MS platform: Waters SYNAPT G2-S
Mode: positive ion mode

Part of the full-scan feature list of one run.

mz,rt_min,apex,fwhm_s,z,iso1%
344.279,12.93,1.5e3,42,-,-
175.627,12.99,5.1e2,1,-,-
229.051,13.00,6.0e2,2,-,-
147.011,13.03,5.0e2,1,-,-
446.267,13.04,5.9e2,3,-,-
229.050,13.05,6.9e2,3,-,-
491.277,13.08,9.0e2,1,-,-
447.251,13.10,9.0e2,4,-,-
158.997,13.15,5.6e2,3,-,-
205.163,13.17,5.5e2,4,2,37
331.211,13.24,5.0e2,1,1,11
229.052,13.27,5.5e2,2,-,-
175.625,13.32,4.5e2,1,-,-
205.163,13.37,4.8e2,1,-,-
291.137,13.38,6.6e2,5,-,-
446.267,13.42,6.0e2,2,-,-
345.281,13.43,4.8e2,1,-,-
147.011,13.43,4.7e2,1,-,-
205.163,13.44,4.9e2,1,-,-
491.278,13.46,8.7e2,3,-,-
229.049,13.49,7.4e2,1,-,-
205.163,13.50,7.3e2,1,-,-
446.268,13.68,7.1e2,1,-,-
158.997,13.68,5.4e2,4,-,-
205.162,13.70,4.7e2,1,-,-
345.282,13.75,5.2e2,2,-,-
158.996,13.82,5.2e2,9,-,-
491.281,13.83,5.4e2,1,-,-
171.148,13.86,4.9e2,1,-,-
229.053,13.88,4.8e2,1,-,-
491.280,13.90,1.0e3,1,-,-
175.625,13.92,5.4e2,1,-,-
345.283,13.94,5.0e2,3,-,-
140.002,13.95,7.1e2,1,-,-
446.267,13.96,6.0e2,1,-,-
291.136,14.01,6.1e2,7,1,32
229.050,14.05,5.9e2,2,-,-
291.139,14.10,5.0e2,1,-,-
291.133,14.12,5.1e2,1,-,-
229.049,14.13,6.9e2,1,-,-
